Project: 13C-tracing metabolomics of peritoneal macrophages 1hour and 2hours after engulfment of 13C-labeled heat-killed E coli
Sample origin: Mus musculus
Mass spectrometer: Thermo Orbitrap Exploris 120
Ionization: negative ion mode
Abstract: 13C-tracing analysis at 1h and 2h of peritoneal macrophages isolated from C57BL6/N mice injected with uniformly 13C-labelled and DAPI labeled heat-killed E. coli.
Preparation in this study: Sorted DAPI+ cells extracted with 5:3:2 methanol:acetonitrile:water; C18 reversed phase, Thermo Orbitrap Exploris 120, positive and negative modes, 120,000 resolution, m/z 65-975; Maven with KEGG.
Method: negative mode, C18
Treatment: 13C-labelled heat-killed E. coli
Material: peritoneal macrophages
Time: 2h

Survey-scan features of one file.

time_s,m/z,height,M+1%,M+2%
210,794.527,7.5e4,-,-
210,445.256,7.3e4,-,-
210,582.404,9.6e4,-,-
210,275.059,8.0e4,-,-
210,83.394,7.3e4,-,-
210,369.268,3.9e5,-,-
210,524.381,3.3e5,-,-
210,389.293,2.0e5,-,-
210,367.216,1.1e5,-,-
210,197.077,7.3e4,-,-
210,438.307,6.8e4,-,-
211,752.588,3.6e5,39,-
211,75.284,3.0e5,-,-
211,447.236,1.7e5,-,-
211,381.240,1.2e5,-,-
211,711.476,1.1e5,-,-
211,868.607,1.1e5,-,-
211,377.298,9.8e4,-,-
211,818.592,1.2e5,-,-
211,715.423,1.2e5,-,-
211,700.485,1.0e5,-,-
211,822.438,8.9e4,-,-
211,339.231,8.1e4,-,-
211,649.519,2.3e5,-,-
211,780.472,9.4e4,-,-
211,533.420,6.6e4,-,-
211,479.118,2.2e5,-,-
211,185.075,1.3e5,-,-
211,768.512,8.4e4,-,-
212,589.469,3.1e5,49,-
212,91.317,1.8e5,-,-
212,573.323,1.6e5,-,-
212,377.086,1.3e5,-,-
212,657.458,1.1e5,-,-
212,134.891,1.1e5,-,-
212,407.060,1.1e5,-,-
212,734.436,1.0e5,-,-
212,565.245,7.7e4,-,-
212,277.058,7.6e4,-,-
212,850.469,5.8e4,-,-
212,581.401,2.0e5,-,-
212,160.937,1.4e5,-,-
212,630.370,9.1e4,-,-
212,575.248,7.3e4,-,-
212,445.372,4.9e5,35,-
212,567.536,3.4e5,38,-
212,523.350,2.1e5,-,-
212,341.223,1.9e5,-,-
212,329.270,1.5e5,-,-
212,791.543,1.3e5,-,-
212,830.565,1.3e5,-,-
212,814.516,1.1e5,-,-
212,70.816,1.0e5,-,-
212,885.550,9.3e4,-,-
212,650.304,7.7e4,-,-
212,547.235,7.5e4,-,-
213,369.268,3.6e5,-,-
213,821.567,2.3e5,-,-
213,843.551,1.9e5,-,-
213,402.142,1.6e5,-,-
213,68.174,1.4e5,-,-
213,650.521,1.0e5,-,-
213,403.138,3.7e5,-,-
213,365.280,3.7e5,-,-
213,108.902,1.5e5,-,-
213,814.559,1.1e5,-,-
213,762.529,1.0e5,-,-
213,745.558,8.2e4,-,-
213,757.657,5.3e5,62,18
213,435.164,1.5e5,-,-
213,841.534,7.0e4,-,-
214,756.530,5.3e5,-,-
214,758.527,2.6e5,-,-
214,151.874,9.2e4,-,-
214,397.235,7.3e4,-,-
214,521.219,6.1e4,-,-
214,337.234,1.9e5,-,-
214,423.145,1.1e5,-,-
214,285.083,9.9e4,-,-
214,724.484,9.1e4,-,-
214,727.548,1.2e5,-,-
214,348.093,9.7e4,-,-
214,367.256,3.7e5,-,-
214,335.021,1.9e5,-,-
214,734.615,1.5e5,-,-
214,383.257,1.3e5,-,-
214,734.436,1.0e5,-,-
214,307.194,1.0e5,-,-
215,367.246,2.4e5,-,-
215,341.169,2.1e5,-,-
215,824.646,1.8e5,-,-
215,91.317,1.7e5,-,-
215,846.560,1.6e5,-,-
215,439.301,1.4e5,-,-
215,156.866,1.2e5,-,-
215,705.578,1.0e5,-,-
215,309.280,8.6e4,-,-
215,673.481,8.0e4,-,-
215,596.348,7.9e4,-,-
215,161.100,7.3e4,-,-
215,509.337,3.6e5,-,-
215,337.018,1.0e5,-,-
215,114.020,9.2e4,-,-
215,799.555,7.5e4,-,-
215,395.239,6.8e4,-,-
215,821.649,4.8e5,-,-
215,369.268,3.3e5,-,-
215,160.937,2.2e5,-,-
215,713.426,2.1e5,-,-
215,511.334,1.4e5,-,-
215,538.396,1.2e5,-,-
215,513.303,1.1e5,-,-
215,774.635,1.0e5,-,-
215,682.546,1.4e5,-,-
216,365.250,3.9e5,-,-
216,91.317,1.9e5,-,-
216,526.377,1.4e5,-,-
216,147.019,1.3e5,-,-
216,444.261,1.2e5,-,-
216,804.549,1.1e5,-,-
216,343.181,9.4e4,-,-
216,445.255,7.5e4,-,-
216,697.463,7.4e4,117,-
216,618.485,1.1e5,-,-
216,411.288,1.1e5,-,-
216,344.170,2.9e5,-,-
216,795.551,2.5e5,-,-
216,818.549,1.6e5,-,-
216,281.129,1.0e5,-,-
216,866.592,9.9e4,-,-
216,251.096,9.0e4,-,-
216,197.077,7.7e4,-,-
216,343.177,2.4e5,-,-
216,379.244,1.5e5,-,-
216,570.466,1.5e5,-,-
216,389.297,1.3e5,-,-
216,814.559,7.1e4,-,-
217,112.986,5.5e5,-,-
217,792.532,3.7e5,-,-
217,446.242,3.4e5,-,-
217,737.516,2.8e5,-,-
217,819.532,1.8e5,-,-
217,214.859,1.4e5,-,-
217,75.395,1.2e5,-,-
217,509.387,3.3e5,-,-
217,433.167,2.5e5,-,-
217,762.508,2.5e5,-,-
217,829.571,2.0e5,-,-
217,367.249,2.0e5,-,-
217,840.531,1.8e5,-,-
217,759.508,1.8e5,-,-
217,534.354,1.3e5,-,-
217,459.255,1.3e5,-,-
217,75.506,1.2e5,-,-
217,547.235,1.2e5,-,-
217,365.238,1.1e5,-,-
217,791.403,1.0e5,-,-
217,631.366,9.5e4,-,-
217,826.597,8.8e4,-,-
217,144.041,8.2e4,-,-
217,419.133,7.5e4,-,-
217,397.235,7.4e4,-,-
217,611.329,7.4e4,-,-
217,221.082,5.5e4,-,-
217,369.268,3.5e5,-,-
217,365.249,3.4e5,-,-
217,511.334,1.4e5,-,-
217,248.582,1.4e5,-,-
217,89.024,1.2e5,-,-
217,758.577,1.0e5,-,-
217,847.563,9.6e4,-,-
217,573.485,8.4e4,-,-
217,395.239,7.4e4,-,-
218,114.949,2.3e5,-,-
218,493.188,1.2e5,-,-
218,375.286,8.7e4,-,-
218,275.071,1.9e5,-,-
218,583.398,1.3e5,-,-
218,147.019,9.3e4,-,-
218,125.900,8.8e4,-,-
218,375.302,8.0e4,-,-
218,217.854,2.5e5,-,-
218,91.317,1.7e5,-,-
218,670.300,8.5e4,-,-
218,525.357,6.3e4,-,-
218,336.966,1.0e5,-,-
218,699.517,9.0e4,-,-
218,275.059,8.4e4,-,-
218,588.359,7.6e4,-,-
218,277.058,6.9e4,-,-
219,116.926,3.9e5,-,-
219,735.538,3.2e5,-,-
219,537.394,2.9e5,-,-
219,525.201,1.5e5,-,-
219,591.333,1.0e5,-,-
219,293.176,1.0e5,-,-
219,389.292,2.2e5,-,-
219,669.299,2.2e5,-,-
219,753.547,1.3e5,-,-
219,83.025,3.3e5,-,-
219,371.138,1.2e5,-,-
219,713.494,9.4e4,-,-
219,736.622,2.1e5,-,-
219,509.394,1.2e5,-,-
219,156.866,1.1e5,-,-
219,197.077,9.8e4,-,-
219,585.528,9.0e4,-,-
219,457.275,7.2e4,-,-
220,156.945,3.5e5,-,-
220,127.341,1.2e5,-,-
220,754.551,1.1e5,-,-
220,773.634,1.8e5,-,-
220,505.206,1.2e5,-,-
220,402.143,1.2e5,-,-
220,761.561,8.4e4,-,-
220,641.572,6.7e4,-,-
220,420.154,2.2e5,-,-
220,422.150,1.5e5,-,-
220,435.164,1.2e5,-,-
220,97.328,9.5e4,-,-
221,116.926,4.0e5,-,-
221,72.993,1.6e5,-,-
221,365.286,1.4e5,-,-
221,80.002,1.3e5,-,-
221,629.492,8.6e4,-,-
221,365.280,3.3e5,-,-
221,389.325,1.9e5,-,-
221,330.292,1.3e5,-,-
221,445.256,8.9e4,-,-
221,281.249,7.9e4,-,-
221,539.326,7.7e4,-,-
221,776.560,5.3e5,-,-
221,533.352,4.6e5,-,-
221,828.568,3.9e5,-,-
221,700.529,3.6e5,-,-
221,241.073,3.5e5,-,-
221,99.926,3.5e5,-,-
221,818.527,3.1e5,-,-
221,790.538,3.0e5,-,-
221,736.529,2.7e5,-,-
221,898.491,2.1e5,-,-
221,763.511,1.6e5,-,-
221,850.491,9.9e4,-,-
221,794.547,4.9e5,-,-
221,128.035,4.0e5,-,-
221,369.268,2.8e5,-,-
221,848.650,2.5e5,-,-
221,819.496,2.3e5,56,-
221,453.271,1.8e5,-,-
221,700.987,1.6e5,-,-
221,705.581,1.4e5,-,-
221,686.470,1.2e5,-,-
221,174.042,1.1e5,-,-
221,551.363,1.0e5,-,-
222,768.531,4.5e5,54,41
222,845.567,2.5e5,-,-
222,699.981,2.0e5,-,-
222,780.570,1.3e5,-,-
222,772.529,5.3e5,59,-
222,329.288,4.5e5,-,-
222,723.480,4.2e5,87,-
222,710.472,3.6e5,88,-
222,738.629,3.5e5,-,-
222,128.010,3.4e5,-,-
222,802.552,3.2e5,53,36
222,842.548,3.0e5,-,-
222,744.555,2.3e5,-,-
222,726.544,2.2e5,57,-
222,791.542,2.0e5,-,-
222,407.266,1.9e5,-,-
222,724.522,1.8e5,-,-
222,697.464,1.8e5,79,-
222,461.349,1.5e5,-,-
222,774.636,1.4e5,-,-
222,793.558,1.2e5,-,-
222,735.479,1.2e5,103,-
222,677.449,1.0e5,-,-
222,175.061,7.6e4,-,-
222,118.933,4.9e5,-,-
222,820.564,4.0e5,-,-
222,818.592,3.6e5,52,-
222,687.479,2.9e5,104,-
222,774.546,2.6e5,-,-
222,712.486,2.6e5,94,-
222,701.533,2.2e5,-,-
222,201.957,2.2e5,-,-
222,132.954,2.2e5,-,-
222,680.973,2.1e5,-,-
222,611.384,2.1e5,-,-
222,87.009,2.0e5,-,-
222,849.643,1.7e5,-,-
222,735.619,1.7e5,-,-
222,779.575,1.4e5,-,-
222,680.472,1.3e5,-,-
222,784.513,1.2e5,-,-
222,866.465,1.1e5,-,-
222,426.188,1.0e5,-,-
222,465.308,9.9e4,-,-
222,874.490,9.9e4,-,-
222,771.533,9.5e4,-,-
222,778.557,9.3e4,-,-
222,716.524,5.0e5,46,-
222,817.535,4.9e5,-,-
222,792.576,4.3e5,54,-
222,101.024,3.9e5,-,-
222,740.636,3.9e5,-,-
222,547.422,3.4e5,30,-
222,816.576,3.2e5,60,-
222,172.958,3.0e5,-,-
222,94.981,2.8e5,-,-
222,232.925,2.8e5,-,-
222,868.607,2.7e5,70,-
222,737.625,2.4e5,-,-
222,796.546,2.4e5,75,-
222,673.481,2.0e5,-,-
222,93.174,2.0e5,-,-
222,793.535,1.9e5,-,-
222,200.986,1.9e5,-,-
222,121.030,1.9e5,-,-
222,853.615,1.6e5,-,-
222,822.561,1.5e5,-,-
222,231.087,1.3e5,-,-
222,97.328,1.3e5,-,-
222,728.560,1.2e5,-,-
222,684.455,1.1e5,-,-
222,227.041,1.1e5,-,-
222,245.103,1.1e5,-,-
222,259.119,9.6e4,-,-
222,785.670,7.5e4,-,-
223,762.529,4.1e5,58,-
223,287.994,4.0e5,-,-
223,365.164,3.9e5,-,-
223,734.498,3.8e5,49,29
223,866.592,3.7e5,52,-
223,871.691,3.5e5,64,-
223,699.478,3.4e5,51,-
223,777.564,2.8e5,-,-
223,75.009,2.8e5,-,-
223,401.130,2.7e5,-,-
223,341.109,2.6e5,-,-
223,375.070,2.5e5,-,-
223,864.576,2.5e5,72,-
223,698.513,2.3e5,-,-
223,87.393,2.1e5,-,-
223,331.284,2.1e5,-,-
223,263.950,1.9e5,-,-
223,758.498,1.8e5,-,-
223,808.510,1.8e5,-,-
223,782.498,1.7e5,-,-
223,470.152,1.7e5,-,-
223,885.550,1.6e5,-,-
223,820.967,1.6e5,107,-
223,353.032,1.6e5,-,-
223,159.066,1.5e5,-,-
223,299.044,1.5e5,-,-
223,161.100,1.4e5,-,-
223,758.578,1.3e5,-,-
223,699.497,1.3e5,-,-
223,87.617,1.3e5,-,-
223,215.033,1.2e5,-,-
223,804.575,1.1e5,-,-
223,187.061,1.0e5,-,-
223,862.559,9.1e4,-,-
223,201.077,7.8e4,-,-
223,201.113,7.5e4,-,-
223,425.185,5.1e5,-,-
223,847.647,4.6e5,-,-
223,702.597,4.4e5,26,-
223,747.566,3.7e5,32,-
223,417.341,3.6e5,-,-
223,160.935,3.3e5,-,-
223,844.607,2.9e5,53,-
223,838.955,2.4e5,107,-
223,239.094,2.4e5,-,-
223,826.561,2.3e5,58,-
223,826.597,2.3e5,72,-
223,166.994,2.1e5,-,-
223,830.958,1.9e5,-,-
223,306.197,1.8e5,-,-
223,161.046,1.8e5,-,-
223,240.081,1.7e5,-,-
223,134.891,1.6e5,-,-
223,215.093,1.5e5,-,-
223,795.496,1.4e5,-,-
223,403.325,1.3e5,-,-
223,366.218,1.3e5,-,-
223,844.488,1.2e5,-,-
223,313.114,1.2e5,-,-
223,281.129,1.1e5,-,-
223,173.046,1.1e5,-,-
223,845.675,1.1e5,-,-
223,687.579,4.4e5,45,-
223,617.482,3.5e5,50,-
223,852.612,2.8e5,-,-
223,173.082,2.1e5,-,-
223,361.278,2.0e5,-,-
223,145.051,1.5e5,-,-
223,207.106,1.2e5,-,-
223,237.098,1.2e5,-,-
223,857.676,1.2e5,-,-
